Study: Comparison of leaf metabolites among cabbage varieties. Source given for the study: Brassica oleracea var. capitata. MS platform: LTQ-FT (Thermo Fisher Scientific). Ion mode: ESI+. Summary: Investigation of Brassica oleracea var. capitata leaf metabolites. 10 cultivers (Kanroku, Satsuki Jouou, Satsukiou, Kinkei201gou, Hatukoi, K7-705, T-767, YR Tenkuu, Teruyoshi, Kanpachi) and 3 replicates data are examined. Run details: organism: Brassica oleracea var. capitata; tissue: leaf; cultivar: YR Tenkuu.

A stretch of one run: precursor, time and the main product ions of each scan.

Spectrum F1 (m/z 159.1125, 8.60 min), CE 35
| m/z | rel. int. |
|---|---|
| 141.0805 | 100 |
| 142.1259 | 34 |
| 117.0745 | 12 |
| 96.9646 | 11 |
| 150.0248 | 8 |
| 131.0161 | 8 |
| 118.0070 | 7 |
| 115.1211 | 4 |
| 114.1419 | 4 |

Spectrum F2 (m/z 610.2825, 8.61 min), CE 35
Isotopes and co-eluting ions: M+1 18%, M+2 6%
| m/z | rel. int. |
|---|---|
| 397.2411 | 100 |
| 448.2378 | 100 |
| 398.2662 | 33 |
| 449.3383 | 32 |
| 577.2593 | 26 |
| 195.1041 | 14 |
| 436.1937 | 14 |
| 365.1724 | 13 |
| 368.2170 | 12 |
| 578.3182 | 12 |
| 236.2454 | 9 |
| 366.2010 | 5 |
| 437.2925 | 4 |
| 434.1417 | 3 |
| 224.2256 | 3 |
| 369.2847 | 3 |
| 592.2578 | 3 |

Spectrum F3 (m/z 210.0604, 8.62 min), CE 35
| m/z | rel. int. |
|---|---|
| 192.8978 | 100 |
| 174.9893 | 6 |

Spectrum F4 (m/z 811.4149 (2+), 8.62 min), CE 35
| m/z | rel. int. |
|---|---|
| 736.6484 | 100 |
| 680.5014 | 33 |
| 737.4678 | 25 |
| 679.8174 | 19 |
| 788.5246 | 14 |
| 722.7203 | 13 |
| 1165.5759 | 13 |
| 1164.5045 | 12 |
| 666.5352 | 10 |
| 1065.4409 | 7 |
| 787.7518 | 5 |
| 1066.6172 | 5 |
| 793.2331 | 5 |
| 1221.6169 | 5 |
| 1222.5564 | 4 |
| 801.8750 | 4 |
| 794.0903 | 4 |
| 727.7178 | 4 |

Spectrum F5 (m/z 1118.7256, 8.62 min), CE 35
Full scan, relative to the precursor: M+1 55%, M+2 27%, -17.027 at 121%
| m/z | rel. int. |
|---|---|
| 500.3311 | 100 |

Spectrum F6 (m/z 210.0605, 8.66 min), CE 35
| m/z | rel. int. |
|---|---|
| 192.9165 | 100 |
| 174.9977 | 5 |

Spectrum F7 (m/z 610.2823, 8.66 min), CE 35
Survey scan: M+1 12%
| m/z | rel. int. |
|---|---|
| 448.2582 | 100 |
| 397.2916 | 94 |
| 449.3081 | 25 |
| 398.2823 | 24 |
| 577.3406 | 23 |
| 436.1116 | 16 |
| 195.0753 | 14 |
| 365.2708 | 11 |
| 368.3198 | 9 |
| 578.2896 | 8 |
| 236.2877 | 6 |
| 592.3001 | 4 |
| 437.3129 | 4 |
| 366.2975 | 3 |
| 434.1237 | 3 |

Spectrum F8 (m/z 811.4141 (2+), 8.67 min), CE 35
| m/z | rel. int. |
|---|---|
| 736.6802 | 100 |
| 680.0916 | 47 |
| 788.1290 | 15 |
| 737.4916 | 15 |
| 722.6013 | 14 |
| 666.1459 | 12 |
| 1165.5715 | 10 |
| 1164.5223 | 10 |
| 1065.6238 | 7 |
| 793.0752 | 6 |
| 680.8854 | 6 |
| 1221.5293 | 6 |
| 788.9133 | 5 |
| 1222.5646 | 5 |
| 1166.5830 | 4 |
| 793.7924 | 4 |
| 801.7833 | 4 |
| 1066.6005 | 4 |

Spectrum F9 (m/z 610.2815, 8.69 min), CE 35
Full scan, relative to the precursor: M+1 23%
| m/z | rel. int. |
|---|---|
| 397.2789 | 100 |
| 448.2763 | 97 |
| 398.2842 | 26 |
| 449.2656 | 25 |
| 577.3022 | 23 |
| 436.0583 | 16 |
| 195.0765 | 15 |
| 365.1855 | 12 |
| 368.2690 | 10 |
| 578.4131 | 10 |
| 236.1232 | 7 |
| 366.1771 | 6 |
| 592.1698 | 4 |
| 434.2285 | 3 |

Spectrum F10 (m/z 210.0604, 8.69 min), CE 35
| m/z | rel. int. |
|---|---|
| 192.8951 | 100 |
| 175.0173 | 6 |

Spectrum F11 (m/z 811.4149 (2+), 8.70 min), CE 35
| m/z | rel. int. |
|---|---|
| 736.7020 | 100 |
| 680.1937 | 54 |
| 737.5098 | 30 |
| 1165.6157 | 20 |
| 788.3204 | 19 |
| 681.0218 | 14 |
| 666.6424 | 12 |
| 1164.5908 | 10 |
| 723.1541 | 10 |
| 1066.5513 | 7 |
| 1065.5150 | 7 |
| 793.2935 | 7 |
| 1222.5857 | 7 |
| 802.0372 | 7 |
| 794.0548 | 6 |
| 789.0546 | 6 |
| 665.9106 | 6 |
| 722.5293 | 6 |

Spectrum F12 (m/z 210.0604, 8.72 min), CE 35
| m/z | rel. int. |
|---|---|
| 192.9375 | 100 |
| 175.0530 | 6 |

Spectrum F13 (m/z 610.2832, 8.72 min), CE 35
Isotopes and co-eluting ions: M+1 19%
| m/z | rel. int. |
|---|---|
| 397.2708 | 100 |
| 448.2093 | 94 |
| 449.2128 | 30 |
| 398.2745 | 29 |
| 577.2374 | 22 |
| 436.1198 | 16 |
| 195.1145 | 15 |
| 365.2144 | 14 |
| 578.3235 | 11 |
| 368.1959 | 9 |
| 236.1571 | 6 |
| 366.3480 | 5 |
| 437.2479 | 4 |
| 434.1534 | 3 |

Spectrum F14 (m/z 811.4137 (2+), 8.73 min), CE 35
| m/z | rel. int. |
|---|---|
| 736.6693 | 100 |
| 680.1494 | 46 |
| 737.5437 | 19 |
| 788.2242 | 17 |
| 1165.5588 | 14 |
| 680.9727 | 12 |
| 666.1656 | 12 |
| 1164.5226 | 11 |
| 793.7589 | 11 |
| 722.7449 | 10 |
| 1066.5386 | 7 |
| 789.1009 | 5 |
| 1222.5159 | 5 |
| 1221.5479 | 5 |
| 1166.5317 | 5 |
| 723.4948 | 5 |
| 1065.5168 | 4 |
| 667.0666 | 3 |

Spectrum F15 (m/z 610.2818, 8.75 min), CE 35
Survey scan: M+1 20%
| m/z | rel. int. |
|---|---|
| 397.2739 | 100 |
| 448.2101 | 100 |
| 398.2648 | 28 |
| 449.2281 | 28 |
| 577.3168 | 25 |
| 195.1034 | 13 |
| 365.2371 | 13 |
| 368.1257 | 13 |
| 436.1137 | 12 |
| 578.3744 | 11 |
| 236.1171 | 8 |
| 366.2556 | 5 |
| 437.2299 | 3 |
| 592.2869 | 3 |

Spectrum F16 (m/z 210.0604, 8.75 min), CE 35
| m/z | rel. int. |
|---|---|
| 192.9063 | 100 |
| 174.9887 | 7 |

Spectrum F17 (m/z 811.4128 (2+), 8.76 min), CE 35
| m/z | rel. int. |
|---|---|
| 736.6168 | 100 |
| 680.5388 | 30 |
| 679.7938 | 23 |
| 737.4693 | 20 |
| 788.4933 | 14 |
| 1164.4949 | 14 |
| 722.7410 | 11 |
| 787.8029 | 10 |
| 666.4886 | 9 |
| 1165.5626 | 9 |
| 1221.5680 | 7 |
| 1065.4274 | 6 |
| 665.8450 | 6 |
| 793.1694 | 6 |
| 793.9750 | 5 |
| 1066.4225 | 5 |
| 801.9763 | 5 |
| 1222.6528 | 4 |

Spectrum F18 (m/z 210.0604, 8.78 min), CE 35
| m/z | rel. int. |
|---|---|
| 192.9173 | 100 |
| 175.0617 | 5 |

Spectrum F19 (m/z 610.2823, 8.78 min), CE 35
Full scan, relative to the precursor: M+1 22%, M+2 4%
| m/z | rel. int. |
|---|---|
| 448.2195 | 100 |
| 397.2424 | 100 |
| 398.2355 | 33 |
| 449.3229 | 30 |
| 577.3154 | 25 |
| 195.1539 | 16 |
| 436.1400 | 13 |
| 365.2359 | 13 |
| 578.3073 | 13 |
| 368.1887 | 12 |
| 236.1899 | 8 |
| 366.2994 | 5 |
| 592.2661 | 4 |
| 437.2516 | 3 |
| 434.2925 | 3 |
| 369.2238 | 3 |

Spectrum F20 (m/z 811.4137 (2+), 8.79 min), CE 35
| m/z | rel. int. |
|---|---|
| 736.5840 | 100 |
| 680.0748 | 51 |
| 788.1593 | 21 |
| 737.4702 | 18 |
| 1164.5388 | 17 |
| 722.6701 | 15 |
| 1165.6040 | 12 |
| 793.6624 | 9 |
| 681.0071 | 8 |
| 665.8786 | 7 |
| 1065.4445 | 7 |
| 666.5588 | 7 |
| 1221.5958 | 6 |
| 801.7413 | 5 |
| 1222.6313 | 5 |
| 1066.5061 | 4 |
| 727.6542 | 4 |
| 994.4641 | 4 |

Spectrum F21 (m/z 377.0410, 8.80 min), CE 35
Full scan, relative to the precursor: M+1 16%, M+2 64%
| m/z | rel. int. |
|---|---|
| 308.9827 | 100 |
| 307.9335 | 32 |

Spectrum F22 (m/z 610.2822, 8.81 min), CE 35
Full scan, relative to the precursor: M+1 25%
| m/z | rel. int. |
|---|---|
| 397.2565 | 100 |
| 448.2621 | 93 |
| 449.2820 | 27 |
| 398.3262 | 27 |
| 577.2947 | 23 |
| 195.1180 | 15 |
| 436.1966 | 12 |
| 365.3038 | 12 |
| 368.1459 | 12 |
| 578.3705 | 11 |
| 236.2453 | 7 |
| 366.2987 | 5 |
| 592.2405 | 4 |
| 174.2209 | 3 |
| 437.2342 | 3 |

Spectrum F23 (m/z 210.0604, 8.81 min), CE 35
| m/z | rel. int. |
|---|---|
| 192.9556 | 100 |
| 174.9509 | 6 |

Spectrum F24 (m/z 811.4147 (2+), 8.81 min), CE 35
| m/z | rel. int. |
|---|---|
| 736.5949 | 100 |
| 680.5184 | 27 |
| 679.8681 | 25 |
| 788.5325 | 14 |
| 722.6588 | 14 |
| 1164.5723 | 14 |
| 737.4875 | 12 |
| 666.1263 | 12 |
| 1165.5791 | 11 |
| 793.3121 | 9 |
| 787.8527 | 7 |
| 1065.5112 | 6 |
| 1221.5692 | 6 |
| 1222.5939 | 5 |
| 802.1159 | 5 |
| 728.0172 | 4 |
| 994.4404 | 4 |
| 1066.5857 | 4 |

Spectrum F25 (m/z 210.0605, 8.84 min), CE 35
| m/z | rel. int. |
|---|---|
| 192.9131 | 100 |
| 175.0365 | 6 |

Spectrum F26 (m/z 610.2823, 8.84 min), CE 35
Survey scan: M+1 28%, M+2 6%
| m/z | rel. int. |
|---|---|
| 448.2002 | 100 |
| 397.2379 | 97 |
| 398.2288 | 30 |
| 449.2062 | 28 |
| 577.2886 | 22 |
| 195.1246 | 16 |
| 436.1559 | 16 |
| 365.2504 | 13 |
| 368.1531 | 12 |
| 578.2680 | 10 |
| 236.2354 | 8 |
| 366.2592 | 5 |
| 592.3237 | 4 |
| 437.1935 | 4 |

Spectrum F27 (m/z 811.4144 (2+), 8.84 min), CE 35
| m/z | rel. int. |
|---|---|
| 736.6865 | 100 |
| 680.4573 | 41 |
| 737.3978 | 19 |
| 679.7908 | 16 |
| 1165.5773 | 16 |
| 788.5880 | 13 |
| 1164.5344 | 12 |
| 722.7357 | 11 |
| 666.3348 | 11 |
| 1065.6403 | 7 |
| 787.9011 | 7 |
| 793.2620 | 7 |
| 1221.6241 | 6 |
| 1222.6040 | 6 |
| 793.9722 | 5 |
| 1066.5872 | 4 |
| 727.8293 | 4 |
| 801.9256 | 4 |

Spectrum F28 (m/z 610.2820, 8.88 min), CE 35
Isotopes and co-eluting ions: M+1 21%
| m/z | rel. int. |
|---|---|
| 448.2122 | 100 |
| 397.2105 | 98 |
| 398.3076 | 27 |
| 449.2697 | 25 |
| 577.2285 | 22 |
| 436.1400 | 14 |
| 365.3027 | 13 |
| 195.1793 | 12 |
| 368.2437 | 12 |
| 578.2819 | 9 |
| 236.1848 | 8 |
| 366.2429 | 6 |
| 369.2692 | 3 |
| 592.2448 | 3 |
| 174.1769 | 3 |

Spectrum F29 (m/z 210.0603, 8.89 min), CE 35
| m/z | rel. int. |
|---|---|
| 192.8904 | 100 |
| 174.9991 | 6 |

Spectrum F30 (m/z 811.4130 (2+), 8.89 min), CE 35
| m/z | rel. int. |
|---|---|
| 736.5985 | 100 |
| 680.1115 | 55 |
| 737.4288 | 24 |
| 788.1384 | 19 |
| 1164.5221 | 15 |
| 666.0806 | 13 |
| 722.6808 | 13 |
| 1165.5897 | 12 |
| 1065.5173 | 8 |
| 680.8418 | 8 |
| 801.6601 | 7 |
| 793.2267 | 6 |
| 1221.5483 | 6 |
| 1222.6399 | 6 |
| 727.7388 | 5 |
| 794.0463 | 5 |
| 1166.4569 | 4 |
| 788.8754 | 4 |

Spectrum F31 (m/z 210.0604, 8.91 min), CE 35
| m/z | rel. int. |
|---|---|
| 192.8932 | 100 |
| 174.9549 | 6 |

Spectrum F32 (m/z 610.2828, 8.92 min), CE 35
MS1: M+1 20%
| m/z | rel. int. |
|---|---|
| 397.2364 | 100 |
| 448.1836 | 95 |
| 398.2332 | 25 |
| 449.2872 | 24 |
| 577.2458 | 24 |
| 436.1863 | 13 |
| 195.1432 | 13 |
| 368.1597 | 12 |
| 365.2623 | 11 |
| 578.3267 | 9 |
| 236.1480 | 8 |
| 366.2708 | 4 |
| 434.2055 | 3 |
| 592.4363 | 3 |

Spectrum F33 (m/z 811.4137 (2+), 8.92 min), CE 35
| m/z | rel. int. |
|---|---|
| 736.6599 | 100 |
| 680.1353 | 49 |
| 788.1840 | 18 |
| 737.5188 | 15 |
| 1164.5242 | 14 |
| 722.7289 | 13 |
| 680.9919 | 11 |
| 1165.5533 | 11 |
| 666.5857 | 9 |
| 793.5602 | 8 |
| 789.0825 | 7 |
| 1065.5317 | 6 |
| 665.8458 | 5 |
| 1222.5469 | 5 |
| 801.8039 | 4 |
| 1066.5657 | 4 |
| 1221.5454 | 4 |
| 723.3798 | 3 |

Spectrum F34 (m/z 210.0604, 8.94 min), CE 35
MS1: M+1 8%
| m/z | rel. int. |
|---|---|
| 192.8832 | 100 |
| 174.9419 | 6 |

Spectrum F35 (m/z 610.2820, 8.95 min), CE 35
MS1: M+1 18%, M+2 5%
| m/z | rel. int. |
|---|---|
| 448.2582 | 100 |
| 397.2555 | 93 |
| 398.2510 | 31 |
| 449.2068 | 29 |
| 577.2651 | 22 |
| 436.1100 | 15 |
| 195.1960 | 15 |
| 368.2440 | 11 |
| 365.3208 | 11 |
| 578.2771 | 9 |
| 236.1388 | 6 |
| 366.3218 | 4 |
| 592.1719 | 3 |
| 437.2220 | 3 |

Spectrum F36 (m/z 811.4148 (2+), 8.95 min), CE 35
| m/z | rel. int. |
|---|---|
| 736.6906 | 100 |
| 680.0967 | 47 |
| 737.5322 | 19 |
| 666.1103 | 15 |
| 1164.5862 | 15 |
| 788.5755 | 12 |
| 722.6931 | 11 |
| 1165.5969 | 10 |
| 787.8852 | 8 |
| 793.2776 | 8 |
| 1221.6479 | 7 |
| 680.8811 | 6 |
| 1222.6089 | 5 |
| 794.1044 | 5 |
| 801.8087 | 5 |
| 1065.5378 | 5 |
| 727.7036 | 4 |
| 994.5668 | 4 |

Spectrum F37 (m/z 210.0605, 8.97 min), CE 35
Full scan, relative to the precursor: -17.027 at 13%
| m/z | rel. int. |
|---|---|
| 192.9299 | 100 |
| 175.0621 | 7 |

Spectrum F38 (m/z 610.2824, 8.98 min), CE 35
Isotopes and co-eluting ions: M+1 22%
| m/z | rel. int. |
|---|---|
| 397.2717 | 100 |
| 448.2360 | 88 |
| 398.2754 | 29 |
| 449.2048 | 26 |
| 577.3013 | 26 |
| 195.0783 | 17 |
| 436.1412 | 14 |
| 365.2355 | 11 |
| 578.2834 | 10 |
| 368.2049 | 10 |
| 236.2422 | 7 |
| 366.3813 | 5 |
| 434.2203 | 4 |
| 592.3432 | 3 |
| 591.3980 | 3 |
| 437.2591 | 3 |

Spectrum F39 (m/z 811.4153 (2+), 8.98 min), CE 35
| m/z | rel. int. |
|---|---|
| 737.0352 | 100 |
| 736.3450 | 69 |
| 680.4947 | 45 |
| 679.8259 | 37 |
| 1164.5228 | 24 |
| 788.6206 | 20 |
| 1165.6003 | 18 |
| 666.1414 | 17 |
| 722.6321 | 15 |
| 787.8902 | 11 |
| 793.2260 | 9 |
| 794.0002 | 9 |
| 1065.5123 | 8 |
| 802.0912 | 8 |
| 1222.6099 | 7 |
| 1221.6659 | 6 |
| 727.7306 | 6 |
| 1066.5630 | 6 |

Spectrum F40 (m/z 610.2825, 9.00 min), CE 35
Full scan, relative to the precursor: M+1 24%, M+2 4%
| m/z | rel. int. |
|---|---|
| 448.2218 | 100 |
| 397.2298 | 96 |
| 398.2511 | 24 |
| 449.1891 | 23 |
| 577.2791 | 20 |
| 436.1745 | 15 |
| 365.2935 | 14 |
| 195.1501 | 13 |
| 368.2145 | 12 |
| 578.2850 | 8 |
| 236.2132 | 7 |
| 366.3268 | 4 |
| 592.2887 | 4 |
| 437.1908 | 3 |

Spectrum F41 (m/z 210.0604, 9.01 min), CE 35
| m/z | rel. int. |
|---|---|
| 192.9309 | 100 |
| 175.0632 | 6 |

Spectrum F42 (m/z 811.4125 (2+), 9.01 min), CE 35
| m/z | rel. int. |
|---|---|
| 736.6670 | 100 |
| 680.1277 | 46 |
| 737.4822 | 22 |
| 788.1777 | 22 |
| 1164.5210 | 13 |
| 1165.5059 | 13 |
| 722.7184 | 12 |
| 680.9604 | 11 |
| 666.5556 | 8 |
| 793.6414 | 8 |
| 1066.4929 | 6 |
| 1065.4795 | 6 |
| 1222.4873 | 5 |
| 665.8251 | 5 |
| 1221.5096 | 5 |
| 801.7254 | 5 |
| 727.9600 | 4 |
| 789.2056 | 4 |

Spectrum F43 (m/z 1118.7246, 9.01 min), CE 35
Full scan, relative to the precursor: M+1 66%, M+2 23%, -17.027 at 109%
| m/z | rel. int. |
|---|---|
| 664.5210 | 100 |

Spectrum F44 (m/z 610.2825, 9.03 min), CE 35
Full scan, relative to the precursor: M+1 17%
| m/z | rel. int. |
|---|---|
| 448.1971 | 100 |
| 397.2231 | 97 |
| 398.2106 | 27 |
| 449.2177 | 22 |
| 577.2358 | 21 |
| 436.1155 | 15 |
| 195.1322 | 14 |
| 365.2781 | 12 |
| 578.2366 | 11 |
| 368.1823 | 11 |
| 236.1508 | 8 |
| 366.3203 | 4 |
| 434.1964 | 3 |
| 592.2964 | 3 |

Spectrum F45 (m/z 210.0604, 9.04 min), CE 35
| m/z | rel. int. |
|---|---|
| 192.8671 | 100 |
| 175.0729 | 6 |

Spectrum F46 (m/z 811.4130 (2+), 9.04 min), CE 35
| m/z | rel. int. |
|---|---|
| 736.3936 | 100 |
| 737.0145 | 90 |
| 680.1031 | 83 |
| 788.1043 | 32 |
| 1164.5317 | 28 |
| 722.6824 | 21 |
| 680.9985 | 19 |
| 1165.5801 | 18 |
| 793.5817 | 13 |
| 666.6506 | 13 |
| 1221.5225 | 12 |
| 801.7375 | 12 |
| 1065.4698 | 12 |
| 665.8373 | 9 |
| 1222.5559 | 8 |
| 1066.4397 | 7 |
| 727.8738 | 7 |
| 994.4195 | 7 |

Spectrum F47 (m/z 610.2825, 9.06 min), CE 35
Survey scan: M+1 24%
| m/z | rel. int. |
|---|---|
| 448.2382 | 100 |
| 397.2404 | 98 |
| 449.3138 | 30 |
| 398.2558 | 29 |
| 577.2401 | 23 |
| 195.0741 | 15 |
| 365.2687 | 13 |
| 368.2021 | 12 |
| 436.2153 | 11 |
| 578.2549 | 9 |
| 236.1621 | 7 |
| 366.2609 | 5 |
| 437.2914 | 4 |
| 592.3096 | 4 |

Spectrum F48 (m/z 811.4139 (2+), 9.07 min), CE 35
| m/z | rel. int. |
|---|---|
| 736.6245 | 100 |
| 680.0806 | 50 |
| 737.4695 | 20 |
| 788.1931 | 18 |
| 1164.5493 | 15 |
| 1165.5701 | 12 |
| 793.2626 | 10 |
| 666.5031 | 10 |
| 681.0055 | 9 |
| 723.0807 | 8 |
| 722.4343 | 8 |
| 1065.4688 | 6 |
| 1221.5276 | 6 |
| 1222.5284 | 5 |
| 801.7756 | 5 |
| 665.8044 | 5 |
| 1066.4817 | 4 |
| 789.0448 | 4 |

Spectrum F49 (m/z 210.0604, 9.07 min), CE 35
| m/z | rel. int. |
|---|---|
| 192.9321 | 100 |
| 175.0800 | 7 |

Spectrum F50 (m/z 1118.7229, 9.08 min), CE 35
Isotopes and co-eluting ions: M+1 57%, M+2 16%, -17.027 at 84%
| m/z | rel. int. |
|---|---|
| 888.0463 | 100 |

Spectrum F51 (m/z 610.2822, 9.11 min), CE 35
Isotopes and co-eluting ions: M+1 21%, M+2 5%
| m/z | rel. int. |
|---|---|
| 448.1819 | 100 |
| 397.2392 | 95 |
| 449.1896 | 31 |
| 398.2172 | 29 |
| 577.2700 | 21 |
| 436.2130 | 16 |
| 195.1003 | 14 |
| 368.1946 | 11 |
| 578.2673 | 10 |
| 365.2355 | 10 |
| 236.1901 | 7 |
| 366.2571 | 6 |
| 592.3041 | 4 |
| 437.2936 | 4 |

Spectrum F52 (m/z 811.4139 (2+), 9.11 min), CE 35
| m/z | rel. int. |
|---|---|
| 736.6666 | 100 |
| 680.1146 | 50 |
| 788.2565 | 19 |
| 737.5483 | 18 |
| 1164.5739 | 13 |
| 680.9852 | 13 |
| 666.1179 | 13 |
| 1165.5834 | 9 |
| 723.0994 | 8 |
| 1222.5780 | 6 |
| 1065.5382 | 5 |
| 1066.5942 | 5 |
| 1221.5780 | 5 |
| 793.2222 | 5 |
| 788.9553 | 4 |
| 793.8506 | 4 |
| 1166.5706 | 4 |
| 722.3431 | 4 |

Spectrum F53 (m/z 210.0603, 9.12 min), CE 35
| m/z | rel. int. |
|---|---|
| 192.9000 | 100 |
| 175.0513 | 5 |

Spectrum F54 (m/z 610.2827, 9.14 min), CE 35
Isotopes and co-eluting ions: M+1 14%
| m/z | rel. int. |
|---|---|
| 448.2277 | 100 |
| 397.2910 | 95 |
| 398.3651 | 31 |
| 449.2778 | 26 |
| 577.2831 | 23 |
| 195.1409 | 16 |
| 368.2149 | 14 |
| 436.0610 | 14 |
| 365.3139 | 11 |
| 578.3870 | 9 |
| 236.1863 | 7 |
| 366.3995 | 5 |
| 592.1951 | 4 |
| 369.1562 | 3 |
| 437.2051 | 3 |
| 174.1526 | 3 |
| 591.1733 | 3 |

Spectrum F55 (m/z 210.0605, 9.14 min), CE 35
| m/z | rel. int. |
|---|---|
| 192.9198 | 100 |
| 175.0842 | 6 |

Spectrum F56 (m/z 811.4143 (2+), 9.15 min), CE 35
| m/z | rel. int. |
|---|---|
| 736.6004 | 100 |
| 680.4894 | 29 |
| 679.8328 | 24 |
| 788.1148 | 19 |
| 737.4715 | 19 |
| 1164.5117 | 13 |
| 722.6077 | 12 |
| 666.0954 | 10 |
| 1165.5796 | 10 |
| 793.2522 | 7 |
| 1065.4780 | 6 |
| 1221.5698 | 6 |
| 801.7751 | 5 |
| 727.8727 | 5 |
| 1222.6382 | 5 |
| 1066.5085 | 4 |
| 1166.6055 | 4 |
| 794.0575 | 3 |

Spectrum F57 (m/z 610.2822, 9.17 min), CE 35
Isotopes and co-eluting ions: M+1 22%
| m/z | rel. int. |
|---|---|
| 448.2545 | 100 |
| 397.2767 | 95 |
| 398.2500 | 28 |
| 449.2382 | 28 |
| 577.3068 | 21 |
| 195.1608 | 16 |
| 436.2532 | 13 |
| 368.2427 | 11 |
| 578.2708 | 11 |
| 365.2719 | 11 |
| 236.2079 | 7 |
| 366.2652 | 5 |
| 437.2370 | 4 |

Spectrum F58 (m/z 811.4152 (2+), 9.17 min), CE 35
| m/z | rel. int. |
|---|---|
| 736.6838 | 100 |
| 680.2775 | 61 |
| 737.5204 | 25 |
| 788.5717 | 16 |
| 1165.5962 | 15 |
| 1164.5613 | 13 |
| 666.1627 | 12 |
| 722.8055 | 11 |
| 1222.6012 | 6 |
| 793.4613 | 6 |
| 1066.4655 | 6 |
| 1065.5354 | 5 |
| 787.7672 | 4 |
| 1221.6100 | 4 |
| 794.1163 | 4 |
| 666.9686 | 4 |
| 1166.5830 | 3 |
| 723.5271 | 3 |

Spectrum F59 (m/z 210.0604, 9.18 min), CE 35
| m/z | rel. int. |
|---|---|
| 192.8719 | 100 |
| 175.0674 | 6 |

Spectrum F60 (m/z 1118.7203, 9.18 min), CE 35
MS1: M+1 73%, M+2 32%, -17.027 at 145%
| m/z | rel. int. |
|---|---|
| 678.9737 | 100 |

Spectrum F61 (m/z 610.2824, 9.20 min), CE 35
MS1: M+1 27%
| m/z | rel. int. |
|---|---|
| 448.2289 | 100 |
| 397.2820 | 98 |
| 398.2487 | 29 |
| 449.2337 | 27 |
| 577.2984 | 22 |
| 195.1649 | 15 |
| 436.1874 | 15 |
| 365.2415 | 12 |
| 368.1155 | 12 |
| 578.3714 | 11 |
| 236.2342 | 7 |
| 366.2429 | 6 |
| 592.1896 | 4 |
| 591.2936 | 3 |

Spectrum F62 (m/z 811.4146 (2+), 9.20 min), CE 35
| m/z | rel. int. |
|---|---|
| 736.6609 | 100 |
| 680.5184 | 33 |
| 679.8146 | 26 |
| 737.4589 | 24 |
| 788.1556 | 18 |
| 1165.5601 | 13 |
| 1164.6135 | 12 |
| 722.7014 | 12 |
| 666.1312 | 11 |
| 793.5832 | 7 |
| 1065.5103 | 7 |
| 1222.5918 | 6 |
| 727.9273 | 6 |
| 1221.4797 | 5 |
| 1066.5107 | 5 |
| 801.7188 | 4 |
| 1166.5927 | 3 |
| 788.8680 | 3 |

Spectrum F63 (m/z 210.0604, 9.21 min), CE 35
| m/z | rel. int. |
|---|---|
| 192.9205 | 100 |
| 175.0269 | 5 |

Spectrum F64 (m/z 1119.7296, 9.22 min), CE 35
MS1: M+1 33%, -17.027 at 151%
| m/z | rel. int. |
|---|---|
| 667.4734 | 100 |

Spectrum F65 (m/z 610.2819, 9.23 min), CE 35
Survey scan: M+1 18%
| m/z | rel. int. |
|---|---|
| 397.2839 | 100 |
| 448.2622 | 100 |
| 398.3682 | 28 |
| 449.2925 | 27 |
| 577.3194 | 24 |
| 195.0683 | 18 |
| 436.1282 | 14 |
| 365.2484 | 12 |
| 368.1430 | 12 |
| 578.3500 | 11 |
| 236.1310 | 9 |
| 366.3013 | 5 |
| 434.2615 | 4 |
| 437.2255 | 4 |
| 174.1977 | 4 |
| 592.2875 | 3 |

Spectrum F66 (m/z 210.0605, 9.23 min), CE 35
| m/z | rel. int. |
|---|---|
| 192.8850 | 100 |
| 175.0067 | 6 |

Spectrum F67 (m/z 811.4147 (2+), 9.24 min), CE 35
| m/z | rel. int. |
|---|---|
| 737.1021 | 100 |
| 680.5097 | 62 |
| 736.4967 | 59 |
| 1165.5835 | 26 |
| 679.8561 | 20 |
| 788.3057 | 16 |
| 793.5092 | 16 |
| 1164.5055 | 14 |
| 722.8179 | 13 |
| 666.4489 | 13 |
| 1066.6306 | 10 |
| 788.9877 | 9 |
| 1222.7068 | 9 |
| 1166.6531 | 8 |
| 723.5951 | 8 |
| 728.0634 | 8 |
| 1065.4016 | 7 |
| 665.7336 | 6 |

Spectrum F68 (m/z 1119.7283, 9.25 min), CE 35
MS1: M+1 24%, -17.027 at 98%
| m/z | rel. int. |
|---|---|
| 1075.4630 | 100 |
| 1024.8361 | 53 |
| 722.3087 | 34 |
| 776.2389 | 21 |

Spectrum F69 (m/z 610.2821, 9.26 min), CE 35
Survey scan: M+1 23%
| m/z | rel. int. |
|---|---|
| 448.2677 | 100 |
| 397.2938 | 100 |
| 398.2642 | 30 |
| 577.3122 | 25 |
| 449.3414 | 23 |
| 436.1595 | 15 |
| 195.0907 | 15 |
| 365.2520 | 12 |
| 368.1500 | 11 |
| 578.2999 | 9 |
| 236.2188 | 8 |
| 366.2895 | 5 |
| 437.1913 | 3 |
| 592.2394 | 3 |

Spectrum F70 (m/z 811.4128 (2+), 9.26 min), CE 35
| m/z | rel. int. |
|---|---|
| 736.6509 | 100 |
| 680.4574 | 44 |
| 737.5178 | 26 |
| 679.8159 | 19 |
| 666.2232 | 17 |
| 788.2454 | 16 |
| 1165.5592 | 15 |
| 1164.5537 | 13 |
| 722.7062 | 11 |
| 1222.5840 | 8 |
| 793.1552 | 7 |
| 727.9824 | 7 |
| 789.0172 | 7 |
| 1221.6234 | 6 |
| 793.9146 | 6 |
| 1065.5181 | 6 |
| 801.8239 | 5 |
| 723.4448 | 5 |

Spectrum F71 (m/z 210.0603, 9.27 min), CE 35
| m/z | rel. int. |
|---|---|
| 192.8956 | 100 |
| 175.0642 | 6 |

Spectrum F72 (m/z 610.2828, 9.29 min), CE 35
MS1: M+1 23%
| m/z | rel. int. |
|---|---|
| 448.1949 | 100 |
| 397.2374 | 100 |
| 398.3624 | 27 |
| 577.2614 | 23 |
| 449.3095 | 22 |
| 195.1190 | 15 |
| 436.1540 | 15 |
| 368.1753 | 13 |
| 365.1949 | 11 |
| 578.3184 | 11 |
| 236.1695 | 7 |
| 366.2793 | 5 |
| 437.1746 | 4 |
| 592.2978 | 4 |
| 174.1380 | 3 |

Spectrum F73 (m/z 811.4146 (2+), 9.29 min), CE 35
| m/z | rel. int. |
|---|---|
| 736.6697 | 100 |
| 680.0889 | 47 |
| 737.4526 | 22 |
| 722.7468 | 17 |
| 1164.5464 | 14 |
| 1165.5930 | 12 |
| 681.0414 | 11 |
| 788.4697 | 9 |
| 787.8564 | 9 |
| 793.6218 | 8 |
| 666.5607 | 8 |
| 1065.4341 | 7 |
| 1221.6095 | 6 |
| 665.8503 | 6 |
| 727.5532 | 5 |
| 1066.4753 | 4 |
| 728.6764 | 4 |
| 1222.5981 | 4 |

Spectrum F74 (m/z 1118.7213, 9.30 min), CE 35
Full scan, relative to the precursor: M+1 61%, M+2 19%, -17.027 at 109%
| m/z | rel. int. |
|---|---|
| 1061.0015 | 100 |
